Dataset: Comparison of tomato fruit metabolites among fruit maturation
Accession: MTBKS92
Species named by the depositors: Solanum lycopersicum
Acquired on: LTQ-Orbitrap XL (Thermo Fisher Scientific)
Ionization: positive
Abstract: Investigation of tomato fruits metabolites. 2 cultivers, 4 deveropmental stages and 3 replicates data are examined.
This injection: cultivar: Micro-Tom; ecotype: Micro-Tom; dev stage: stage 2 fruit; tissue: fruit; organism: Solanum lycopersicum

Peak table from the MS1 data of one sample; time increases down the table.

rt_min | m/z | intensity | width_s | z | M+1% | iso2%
23.12 | 1254.612 | 4.0e4 | 10 | 1 | 53 | -
23.15 | 549.197 | 6.5e4 | 8 | - | - | -
23.15 | 478.228 | 4.3e4 | 12 | - | - | -
23.15 | 679.265 | 4.1e4 | 16 | - | - | -
23.18 | 909.302 | 5.2e4 | 10 | 1 | 42 | -
23.21 | 430.171 | 1.2e5 | 14 | 1 | 22 | -
23.21 | 659.271 | 5.9e4 | 16 | 1 | 35 | -
23.21 | 557.774 | 5.3e4 | 11 | 2 | 63 | -
23.21 | 399.735 | 4.8e4 | 13 | - | - | -
23.21 | 834.407 | 4.8e4 | 170 | - | - | -
23.21 | 564.302 | 4.7e4 | 11 | 2 | 72 | -
23.24 | 1110.570 | 2.5e5 | 11 | 1 | 62 | 18
23.24 | 1092.559 | 1.1e5 | 11 | 1 | 60 | 20
23.24 | 569.312 | 9.6e4 | 11 | 2 | 56 | -
23.24 | 465.757 | 9.6e4 | 11 | - | - | -
23.24 | 546.783 | 8.8e4 | 13 | 2 | 47 | -
23.24 | 198.757 | 4.1e4 | 15 | - | - | -
23.27 | 104.167 | 1.1e5 | 9 | - | - | -
23.27 | 619.208 | 6.5e4 | 24 | 1 | 22 | -
23.27 | 714.318 | 6.3e4 | 11 | - | - | -
23.27 | 693.277 | 5.9e4 | 11 | 1 | 38 | -
23.27 | 501.139 | 4.8e4 | 9 | - | - | -
23.27 | 775.448 | 4.5e4 | 9 | 1 | 34 | -
23.27 | 104.279 | 4.4e4 | 9 | - | - | -
23.27 | 565.761 | 4.2e4 | 15 | 2 | 52 | -
23.27 | 573.238 | 3.9e4 | 11 | 2 | 80 | -
23.30 | 951.313 | 5.7e4 | 10 | 1 | 51 | -
23.30 | 534.291 | 4.3e4 | 10 | 2 | 35 | -
23.33 | 532.293 | 3.2e5 | 13 | 2 | 52 | -
23.33 | 428.352 | 5.4e4 | 13 | - | - | -
23.33 | 546.309 | 4.4e4 | 10 | 2 | 53 | -
23.46 | 607.320 | 2.0e5 | 15 | 2 | 70 | -
23.46 | 576.389 | 1.1e5 | 17 | 1 | 37 | -
23.46 | 442.280 | 8.9e4 | 15 | 1 | 28 | -
23.49 | 195.088 | 2.8e5 | 184 | 1 | 9 | -
23.49 | 598.807 | 1.1e5 | 12 | 2 | 64 | -
23.49 | 1032.538 | 1.1e5 | 17 | 1 | 50 | -
23.49 | 525.286 | 1.0e5 | 13 | 2 | 60 | -
23.49 | 1123.678 | 5.0e4 | 64 | - | - | -
23.49 | 198.758 | 4.8e4 | 23 | - | - | -
23.49 | 1103.703 | 4.6e4 | 165 | - | - | -
23.52 | 923.282 | 1.6e5 | 12 | 1 | 45 | 11
23.52 | 871.469 | 8.6e4 | 12 | 1 | 39 | -
23.52 | 906.506 | 8.0e4 | 10 | 1 | 51 | -
23.52 | 1362.654 | 7.8e4 | 13 | 1 | 74 | 35
23.52 | 672.825 | 6.3e4 | 10 | 2 | 58 | -
23.56 | 690.344 | 1.4e5 | 10 | 2 | 55 | -
23.56 | 889.479 | 1.4e5 | 12 | 1 | 49 | -
23.56 | 727.426 | 7.2e4 | 12 | 1 | 35 | -
23.56 | 709.416 | 5.3e4 | 12 | 1 | 44 | -
23.59 | 847.229 | 2.1e5 | 12 | 1 | 40 | 10
23.62 | 314.139 | 2.7e5 | 16 | 1 | 16 | -
23.65 | 501.139 | 1.2e5 | 14 | 1 | 30 | -
23.65 | 483.128 | 6.0e4 | 12 | 1 | 28 | -
23.69 | 608.268 | 8.0e4 | 222 | - | - | -
23.69 | 431.315 | 7.4e4 | 14 | 1 | 24 | -
23.72 | 624.265 | 5.8e4 | 12 | - | - | -
23.72 | 672.380 | 5.7e4 | 14 | - | - | -
23.72 | 198.759 | 4.5e4 | 21 | - | - | -
23.75 | 903.495 | 1.9e5 | 12 | 1 | 45 | -
23.75 | 158.003 | 1.7e5 | 266 | - | - | -
23.75 | 1227.601 | 1.6e5 | 12 | 1 | 60 | 25
23.75 | 741.442 | 9.8e4 | 14 | 1 | 40 | -
23.75 | 1262.638 | 8.2e4 | 12 | 1 | 62 | -
23.78 | 638.281 | 2.8e5 | 12 | 1 | 37 | -
23.78 | 622.817 | 2.8e5 | 12 | 2 | 52 | -
23.78 | 811.418 | 2.3e5 | 263 | - | - | -
23.78 | 629.807 | 6.7e4 | 10 | 2 | 53 | -
23.78 | 132.004 | 5.3e4 | 246 | - | - | -
23.78 | 1098.570 | 4.8e4 | 12 | 1 | 65 | -
23.78 | 235.176 | 4.4e4 | 21 | - | - | -
23.82 | 182.985 | 9.9e4 | 225 | - | - | -
23.82 | 834.909 | 5.0e4 | 188 | - | - | -
23.82 | 141.091 | 4.6e4 | 379 | - | - | -
23.82 | 163.133 | 4.1e4 | 436 | - | - | -
23.85 | 963.465 | 6.0e4 | 10 | - | - | -
23.85 | 963.556 | 4.9e4 | 8 | - | - | -
23.85 | 913.260 | 4.1e4 | 19 | - | - | -
23.88 | 577.309 | 9.7e4 | 12 | 2 | 35 | -
23.88 | 680.437 | 9.1e4 | 12 | 1 | 40 | -
23.92 | 442.280 | 7.5e4 | 15 | 1 | 24 | -
23.92 | 540.947 | 5.7e4 | 84 | - | - | -
23.92 | 1043.438 | 4.6e4 | 8 | - | - | -
23.92 | 1043.510 | 4.4e4 | 15 | - | - | -
23.92 | 913.198 | 4.3e4 | 15 | - | - | -
23.92 | 1217.095 | 3.9e4 | 13 | - | - | -
23.95 | 973.943 | 5.0e4 | 13 | 3 | 94 | -
23.95 | 304.158 | 4.4e4 | 13 | - | - | -
23.95 | 255.159 | 4.1e4 | 208 | - | - | -
23.95 | 973.876 | 4.0e4 | 13 | - | - | -
23.95 | 700.260 | 3.9e4 | 11 | - | - | -
23.98 | 689.336 | 1.6e5 | 11 | 2 | 69 | -
23.98 | 533.283 | 7.5e4 | 54 | - | - | -
23.98 | 742.436 | 6.7e4 | 11 | 1 | 53 | -
23.98 | 753.399 | 4.7e4 | 9 | - | - | -
23.98 | 592.314 | 4.7e4 | 11 | 2 | 53 | -
23.98 | 705.349 | 4.3e4 | 11 | 2 | 51 | -
23.98 | 1123.472 | 3.9e4 | 12 | - | - | -
24.01 | 904.489 | 2.6e5 | 11 | 1 | 44 | -
24.01 | 1360.638 | 2.3e5 | 11 | 1 | 66 | -
24.01 | 575.357 | 1.6e5 | 9 | 1 | 39 | -
24.01 | 869.453 | 9.6e4 | 11 | 1 | 52 | -
24.01 | 413.305 | 8.5e4 | 11 | 1 | 35 | -
24.01 | 342.133 | 6.4e4 | 11 | - | - | -
24.01 | 395.294 | 5.5e4 | 9 | - | - | -
24.01 | 614.327 | 4.9e4 | 9 | - | - | -
24.01 | 707.400 | 4.7e4 | 9 | - | - | -
24.07 | 534.291 | 3.1e5 | 13 | 2 | 57 | -
24.07 | 818.412 | 1.8e5 | 462 | - | - | -
24.07 | 432.347 | 1.0e5 | 13 | 1 | 34 | -
24.07 | 331.205 | 4.9e4 | 13 | - | - | -
24.07 | 116.728 | 4.7e4 | 9 | - | - | -
24.07 | 235.186 | 4.2e4 | 13 | - | - | -
24.10 | 658.336 | 7.0e4 | 9 | 2 | 51 | -
24.10 | 842.489 | 4.8e4 | 9 | - | - | -
24.16 | 682.838 | 2.1e5 | 13 | 2 | 78 | -
24.19 | 729.442 | 2.0e5 | 12 | 1 | 42 | -
24.19 | 1347.643 | 5.0e4 | 16 | 1 | 70 | -
24.23 | 952.511 | 2.8e5 | 12 | 1 | 52 | 18
24.23 | 593.368 | 1.1e5 | 10 | 1 | 34 | -
24.23 | 688.838 | 9.7e4 | 19 | - | - | -
24.23 | 431.315 | 6.5e4 | 12 | - | - | -
24.23 | 908.524 | 4.9e4 | 10 | 1 | 57 | -
24.26 | 624.323 | 2.7e5 | 10 | 2 | 55 | -
24.26 | 1230.612 | 2.2e5 | 10 | 1 | 70 | 26
24.26 | 388.175 | 2.0e5 | 14 | 1 | 28 | -
24.26 | 1048.532 | 6.4e4 | 48 | 1 | 56 | -
24.26 | 611.379 | 5.7e4 | 10 | - | - | -
24.26 | 904.500 | 5.3e4 | 18 | - | - | -
24.26 | 901.479 | 5.3e4 | 12 | 1 | 53 | -
24.26 | 533.785 | 5.1e4 | 48 | - | - | -
24.26 | 1195.574 | 4.6e4 | 29 | 1 | 84 | -
24.26 | 1098.570 | 4.4e4 | 12 | - | - | -
24.29 | 344.149 | 2.8e5 | 14 | 1 | 19 | -
24.29 | 592.384 | 1.2e5 | 48 | 1 | 33 | -
24.29 | 1054.507 | 7.8e4 | 12 | 1 | 61 | -
24.29 | 235.184 | 5.5e4 | 70 | - | - | -
24.29 | 318.191 | 5.4e4 | 95 | - | - | -
24.29 | 673.327 | 5.2e4 | 31 | - | - | -
24.36 | 490.353 | 1.5e5 | 10 | 1 | 33 | -
24.36 | 451.123 | 1.1e5 | 12 | 1 | 22 | -
24.36 | 1065.548 | 7.2e4 | 14 | 1 | 73 | -
24.36 | 1108.554 | 4.5e4 | 10 | 1 | 52 | -
24.39 | 577.373 | 3.0e5 | 12 | 1 | 38 | -
24.39 | 709.416 | 2.1e5 | 16 | 1 | 45 | -
24.39 | 595.384 | 1.5e5 | 10 | 1 | 40 | -
24.39 | 693.277 | 1.4e5 | 10 | 1 | 28 | -
24.39 | 1033.522 | 1.3e5 | 12 | 1 | 45 | -
24.39 | 700.277 | 1.3e5 | 10 | 2 | 53 | -
24.39 | 692.291 | 1.3e5 | 12 | 2 | 77 | -
24.39 | 1327.617 | 1.1e5 | 28 | 1 | 73 | -
24.39 | 540.291 | 9.9e4 | 10 | 2 | 35 | -
24.39 | 397.310 | 9.0e4 | 10 | 1 | 27 | -
24.39 | 525.778 | 8.4e4 | 12 | 2 | 63 | -
24.39 | 672.825 | 8.3e4 | 28 | - | - | -
24.39 | 659.271 | 8.2e4 | 10 | 1 | 40 | -
24.39 | 100.723 | 7.8e4 | 10 | - | - | -
24.39 | 739.426 | 6.5e4 | 16 | 1 | 44 | -
24.39 | 684.302 | 6.3e4 | 10 | 2 | 49 | -
24.39 | 1062.549 | 5.9e4 | 14 | 1 | 42 | -
24.39 | 1363.156 | 5.9e4 | 8 | 1 | 57 | -
24.39 | 755.365 | 5.2e4 | 12 | 2 | 125 | -
24.39 | 708.286 | 5.2e4 | 10 | 2 | 120 | -
24.39 | 259.081 | 5.0e4 | 12 | - | - | -
24.39 | 626.279 | 4.6e4 | 380 | - | - | -
24.39 | 600.804 | 4.4e4 | 10 | - | - | -
24.39 | 1345.628 | 4.1e4 | 12 | 1 | 103 | -
24.39 | 113.132 | 3.9e4 | 419 | - | - | -
24.39 | 1068.559 | 3.9e4 | 14 | - | - | -
24.43 | 1197.591 | 8.0e4 | 22 | 1 | 54 | 28
24.46 | 607.812 | 7.2e4 | 14 | 2 | 50 | -
24.46 | 838.443 | 4.2e4 | 10 | - | - | -
24.53 | 634.395 | 2.4e5 | 12 | 1 | 32 | -
24.53 | 554.288 | 1.5e5 | 12 | 2 | 58 | -
24.53 | 1365.672 | 1.1e5 | 24 | 1 | 62 | -
24.53 | 1090.543 | 1.1e5 | 12 | 1 | 69 | -
24.56 | 167.013 | 5.2e4 | 207 | - | - | -
24.60 | 683.846 | 2.6e5 | 10 | 2 | 65 | -
24.60 | 1329.633 | 1.8e5 | 21 | 1 | 62 | 31
24.60 | 731.458 | 1.7e5 | 10 | 1 | 49 | -
24.60 | 691.852 | 1.2e5 | 26 | 2 | 42 | -
24.60 | 526.785 | 1.0e5 | 16 | 2 | 44 | -
24.60 | 693.297 | 4.2e4 | 40 | - | - | -
24.60 | 417.336 | 4.1e4 | 24 | - | - | -
24.60 | 1349.659 | 3.8e4 | 12 | - | - | -
24.63 | 711.432 | 1.3e5 | 23 | 1 | 42 | 11
24.63 | 900.495 | 9.5e4 | 12 | 1 | 50 | -
24.63 | 1044.501 | 5.1e4 | 10 | 1 | 51 | -
24.63 | 720.344 | 4.0e4 | 16 | 1 | 41 | -
24.66 | 1066.543 | 5.1e4 | 10 | 1 | 42 | -
24.66 | 588.353 | 4.8e4 | 10 | - | - | -
24.70 | 673.833 | 2.6e5 | 24 | 2 | 74 | -
24.70 | 758.381 | 7.8e4 | 20 | 1 | 40 | -
24.70 | 638.281 | 5.6e4 | 13 | 1 | 31 | -
24.70 | 588.389 | 4.6e4 | 9 | - | - | -
24.76 | 521.129 | 1.4e5 | 10 | 1 | 27 | -
24.76 | 923.868 | 1.3e5 | 13 | 2 | 62 | -
24.76 | 923.617 | 1.2e5 | 13 | 2 | 70 | -
24.76 | 570.302 | 5.9e4 | 22 | 2 | 55 | -
24.76 | 907.287 | 3.9e4 | 10 | - | - | -
24.78 | 636.411 | 1.0e5 | 15 | - | - | -
24.78 | 923.367 | 6.0e4 | 13 | - | - | -
24.78 | 481.113 | 4.7e4 | 10 | - | - | -
24.81 | 539.301 | 1.1e5 | 9 | 2 | 65 | -
24.81 | 594.400 | 6.4e4 | 13 | 1 | 41 | -
24.81 | 534.291 | 4.9e4 | 9 | - | - | -
24.84 | 114.727 | 2.0e5 | 11 | - | - | -
24.84 | 435.746 | 1.5e5 | 11 | 2 | 41 | -
24.84 | 516.772 | 1.0e5 | 11 | 2 | 62 | -
24.84 | 114.838 | 9.9e4 | 11 | - | - | -
24.84 | 527.763 | 8.9e4 | 11 | 2 | 43 | -
24.84 | 450.751 | 6.3e4 | 11 | - | - | -
24.84 | 545.944 | 4.3e4 | 36 | - | - | -
24.84 | 354.719 | 3.9e4 | 9 | - | - | -
24.86 | 818.914 | 1.8e5 | 260 | - | - | -
24.86 | 738.442 | 1.2e5 | 9 | 1 | 37 | -
24.86 | 870.485 | 7.9e4 | 11 | - | - | -
24.86 | 540.612 | 7.8e4 | 200 | - | - | -
24.86 | 369.725 | 7.7e4 | 11 | 2 | 41 | -
24.86 | 535.750 | 7.6e4 | 15 | 2 | 69 | -
24.88 | 619.208 | 9.8e4 | 30 | - | - | -
24.88 | 1274.624 | 7.4e4 | 8 | - | - | -
24.88 | 227.128 | 6.7e4 | 232 | - | - | -
24.88 | 1173.955 | 6.3e4 | 16 | - | - | -
24.88 | 953.964 | 5.6e4 | 8 | - | - | -
24.88 | 229.143 | 4.0e4 | 360 | - | - | -
24.88 | 1018.365 | 3.9e4 | 14 | - | - | -
24.88 | 336.202 | 3.8e4 | 189 | - | - | -
24.91 | 1174.419 | 1.6e5 | 10 | 1 | 60 | -
24.91 | 954.342 | 1.5e5 | 10 | - | - | -
24.91 | 1092.749 | 1.5e5 | 7 | - | - | -
24.91 | 1017.563 | 1.4e5 | 18 | 3 | 132 | -
24.91 | 1174.341 | 1.4e5 | 12 | - | - | -
24.91 | 1174.111 | 1.3e5 | 10 | - | - | -
24.91 | 1175.573 | 1.2e5 | 10 | - | - | -
24.91 | 898.204 | 1.2e5 | 9 | - | - | -
24.91 | 954.091 | 1.1e5 | 15 | - | - | -
24.91 | 954.153 | 1.0e5 | 14 | - | - | -
24.91 | 898.263 | 9.4e4 | 10 | - | - | -
24.91 | 1018.098 | 8.7e4 | 10 | - | - | -
24.91 | 1175.497 | 8.5e4 | 8 | - | - | -
24.91 | 1176.883 | 8.0e4 | 9 | - | - | -
24.91 | 1095.252 | 6.2e4 | 12 | - | - | -
24.91 | 1273.288 | 5.9e4 | 10 | - | - | -
24.91 | 1092.034 | 5.3e4 | 15 | - | - | -
24.91 | 1017.430 | 5.1e4 | 13 | - | - | -
24.91 | 1387.586 | 4.1e4 | 10 | - | - | -
24.91 | 1389.314 | 4.1e4 | 9 | - | - | -
24.91 | 1179.809 | 3.9e4 | 11 | - | - | -
24.94 | 1090.317 | 3.1e5 | 10 | - | - | -
24.94 | 607.320 | 3.0e5 | 16 | 2 | 58 | -
24.94 | 1090.246 | 2.5e5 | 12 | - | - | -
24.94 | 1090.388 | 2.3e5 | 8 | 1 | 27 | -
24.94 | 1017.630 | 2.1e5 | 8 | - | - | -
24.94 | 1090.532 | 2.1e5 | 8 | 1 | 73 | -
24.94 | 1017.764 | 2.0e5 | 10 | - | - | -
24.94 | 588.265 | 1.8e5 | 12 | 1 | 27 | -
24.94 | 1018.031 | 1.6e5 | 7 | - | - | -
24.94 | 1174.265 | 1.4e5 | 10 | - | - | -
24.94 | 1090.174 | 1.3e5 | 12 | 2 | 83 | -
24.94 | 1090.102 | 1.2e5 | 10 | 2 | 151 | -
24.94 | 898.145 | 1.2e5 | 9 | - | - | -
24.94 | 954.467 | 1.1e5 | 10 | - | - | -
24.94 | 1271.868 | 1.1e5 | 11 | - | - | -
24.94 | 575.358 | 1.0e5 | 10 | 1 | 39 | -
24.94 | 1091.677 | 1.0e5 | 10 | 1 | 37 | -
24.94 | 1175.806 | 8.6e4 | 12 | - | - | -
24.94 | 1091.604 | 8.4e4 | 7 | - | - | -
24.94 | 954.028 | 7.8e4 | 13 | 2 | 108 | -
24.94 | 898.027 | 7.3e4 | 11 | - | - | -
24.94 | 1271.702 | 7.1e4 | 10 | 3 | 170 | -
24.94 | 898.322 | 6.4e4 | 7 | - | - | -
24.94 | 898.381 | 6.1e4 | 8 | - | - | -
24.94 | 1175.652 | 5.7e4 | 12 | 1 | 90 | -
24.94 | 1174.495 | 5.5e4 | 15 | - | - | -
24.94 | 1092.964 | 5.5e4 | 12 | 1 | 60 | -
24.94 | 737.411 | 5.3e4 | 10 | - | - | -
24.94 | 557.294 | 5.1e4 | 9 | - | - | -
24.94 | 1274.706 | 4.9e4 | 11 | - | - | -
24.94 | 1274.874 | 4.6e4 | 12 | - | - | -
24.94 | 1275.037 | 4.5e4 | 13 | - | - | -
24.94 | 1176.962 | 4.5e4 | 11 | - | - | -
24.94 | 772.448 | 4.3e4 | 7 | - | - | -
24.94 | 953.903 | 4.0e4 | 19 | - | - | -
24.94 | 1020.167 | 4.0e4 | 10 | - | - | -
24.97 | 1017.697 | 2.9e5 | 10 | - | - | -
24.97 | 899.464 | 1.9e5 | 10 | 1 | 56 | -
24.97 | 1017.964 | 1.8e5 | 13 | - | - | -
24.97 | 954.279 | 1.7e5 | 15 | - | - | -
24.97 | 1174.187 | 1.4e5 | 12 | - | - | -
24.97 | 954.216 | 1.2e5 | 10 | - | - | -
24.97 | 1017.496 | 1.2e5 | 12 | 3 | 171 | -
24.97 | 413.305 | 1.1e5 | 10 | - | - | -
24.97 | 1092.821 | 1.1e5 | 11 | - | - | -
24.97 | 1271.952 | 9.8e4 | 9 | - | - | -
24.97 | 1090.747 | 9.5e4 | 10 | 1 | 86 | -
24.97 | 1090.819 | 8.6e4 | 10 | - | - | -
24.97 | 1090.890 | 7.4e4 | 15 | 2 | 84 | -
24.97 | 1276.293 | 7.0e4 | 16 | - | - | -
24.97 | 1174.573 | 7.0e4 | 12 | - | - | -
24.97 | 1271.786 | 6.4e4 | 11 | 3 | 151 | -
24.97 | 1061.516 | 5.9e4 | 9 | 1 | 67 | -
24.97 | 198.758 | 5.9e4 | 15 | - | - | -
24.97 | 898.086 | 5.3e4 | 12 | - | - | -
24.97 | 1387.493 | 5.0e4 | 15 | - | - | -
24.97 | 1177.114 | 4.8e4 | 15 | - | - | -
24.97 | 666.421 | 4.8e4 | 9 | - | - | -
24.97 | 1020.099 | 4.4e4 | 16 | - | - | -
24.97 | 1093.105 | 4.3e4 | 14 | 1 | 106 | -
24.97 | 897.968 | 4.2e4 | 16 | - | - | -
24.97 | 1079.528 | 4.2e4 | 7 | - | - | -
24.97 | 1277.795 | 4.2e4 | 9 | - | - | -
24.97 | 1273.454 | 4.1e4 | 11 | - | - | -
24.97 | 898.440 | 4.1e4 | 11 | - | - | -
25.00 | 327.312 | 5.3e4 | 19 | - | - | -
25.00 | 1211.606 | 5.1e4 | 9 | - | - | -
25.00 | 831.235 | 4.8e4 | 12 | - | - | -
25.00 | 1176.730 | 4.3e4 | 21 | - | - | -
25.03 | 1099.071 | 2.3e5 | 10 | - | - | -
25.03 | 558.725 | 8.2e4 | 10 | - | - | -
25.03 | 781.261 | 5.8e4 | 15 | - | - | -
25.03 | 212.092 | 4.7e4 | 280 | - | - | -
25.07 | 118.171 | 1.8e5 | 11 | - | - | -
25.07 | 559.229 | 9.9e4 | 11 | - | - | -
25.07 | 560.248 | 9.4e4 | 11 | 2 | 65 | -
25.07 | 118.282 | 9.0e4 | 10 | - | - | -
25.07 | 122.064 | 8.6e4 | 10 | - | - | -
25.07 | 1072.046 | 6.9e4 | 8 | 2 | 133 | -
25.07 | 1080.560 | 6.8e4 | 10 | - | - | -
25.07 | 554.252 | 6.5e4 | 11 | 2 | 57 | -
25.07 | 1196.605 | 5.3e4 | 18 | - | - | -
25.07 | 1092.892 | 4.9e4 | 18 | - | - | -
25.07 | 122.175 | 4.6e4 | 8 | - | - | -
25.10 | 540.783 | 4.8e4 | 13 | - | - | -
25.10 | 819.365 | 4.2e4 | 8 | - | - | -
25.10 | 557.764 | 3.9e4 | 8 | - | - | -
25.13 | 1083.559 | 1.9e5 | 11 | 1 | 48 | 13
25.13 | 1106.538 | 1.8e5 | 16 | 1 | 59 | 20
25.13 | 900.495 | 1.4e5 | 12 | - | - | -
25.13 | 597.400 | 1.1e5 | 11 | 1 | 40 | -
25.13 | 759.453 | 1.0e5 | 13 | 1 | 42 | -
25.13 | 1241.580 | 7.1e4 | 19 | 1 | 62 | -
25.16 | 474.358 | 3.2e5 | 12 | 1 | 33 | -
25.16 | 592.315 | 1.9e5 | 10 | 2 | 64 | -
25.16 | 562.286 | 1.7e5 | 17 | 2 | 59 | -
25.16 | 465.756 | 7.5e4 | 10 | - | - | -
25.16 | 798.464 | 5.4e4 | 10 | 1 | 66 | -
25.16 | 546.783 | 4.8e4 | 8 | 2 | 72 | -
25.16 | 121.396 | 4.3e4 | 8 | - | - | -
25.16 | 532.785 | 3.8e4 | 6 | - | - | -
25.18 | 487.166 | 2.1e5 | 13 | - | - | -
25.18 | 488.337 | 9.5e4 | 16 | 1 | 35 | -
25.18 | 451.759 | 6.8e4 | 11 | 2 | 49 | -
25.18 | 565.761 | 4.4e4 | 9 | - | - | -
25.18 | 557.774 | 4.3e4 | 6 | - | - | -
25.23 | 1181.595 | 5.6e4 | 10 | 1 | 59 | -
25.23 | 1036.542 | 4.8e4 | 16 | 1 | 34 | -
25.26 | 1034.554 | 2.2e5 | 10 | - | - | -
25.26 | 917.474 | 6.6e4 | 10 | 1 | 44 | -
25.26 | 436.754 | 4.9e4 | 10 | - | - | -
25.26 | 431.315 | 4.5e4 | 10 | - | - | -
25.26 | 755.421 | 4.5e4 | 10 | - | - | -
25.26 | 629.807 | 4.0e4 | 11 | - | - | -
25.29 | 748.302 | 6.7e4 | 8 | - | - | -
25.32 | 774.463 | 5.3e4 | 11 | - | - | -
25.32 | 590.405 | 4.3e4 | 9 | - | - | -
25.34 | 560.739 | 1.2e5 | 33 | - | - | -
25.34 | 561.758 | 1.1e5 | 32 | 2 | 44 | -
25.34 | 583.240 | 8.7e4 | 29 | 1 | 28 | -
25.34 | 567.265 | 8.5e4 | 29 | - | - | -
25.34 | 1081.542 | 5.0e4 | 13 | - | - | -
25.34 | 758.381 | 5.0e4 | 11 | - | - | -
25.34 | 595.384 | 4.5e4 | 11 | - | - | -
25.34 | 558.302 | 4.1e4 | 9 | - | - | -
25.37 | 415.321 | 3.4e5 | 9 | 1 | 38 | -
25.37 | 901.479 | 3.2e5 | 11 | 1 | 52 | -
25.37 | 541.791 | 2.3e5 | 31 | 1 | 17 | -
25.37 | 1082.058 | 2.1e5 | 9 | - | - | -
25.37 | 545.256 | 1.1e5 | 34 | - | - | -
25.37 | 1082.550 | 1.1e5 | 7 | 2 | 209 | -
25.37 | 388.175 | 8.2e4 | 14 | - | - | -
25.37 | 1098.035 | 8.0e4 | 18 | - | - | -
25.37 | 741.422 | 7.5e4 | 14 | - | - | -
25.37 | 1091.064 | 7.2e4 | 7 | 2 | 98 | -
25.37 | 1073.054 | 6.3e4 | 8 | 2 | 179 | -
25.37 | 577.811 | 4.8e4 | 9 | - | - | -
25.37 | 553.268 | 3.8e4 | 21 | - | - | -
25.39 | 1065.041 | 1.2e5 | 9 | - | - | -
25.39 | 1093.576 | 1.1e5 | 15 | - | - | -
25.39 | 100.389 | 7.3e4 | 16 | - | - | -
25.39 | 906.505 | 4.8e4 | 20 | - | - | -
25.39 | 452.251 | 4.8e4 | 24 | - | - | -
25.39 | 984.013 | 3.8e4 | 7 | - | - | -
25.42 | 1065.591 | 3.4e5 | 12 | 1 | 58 | 13
25.42 | 1065.610 | 3.4e5 | 11 | 1 | 58 | 13
25.42 | 1065.475 | 2.6e5 | 11 | 1 | 59 | 19
25.42 | 1065.636 | 1.7e5 | 13 | 1 | 62 | -
25.42 | 985.021 | 1.2e5 | 11 | 1 | 34 | -
25.42 | 198.761 | 6.5e4 | 13 | - | - | -
25.42 | 1065.703 | 6.2e4 | 12 | 1 | 50 | -
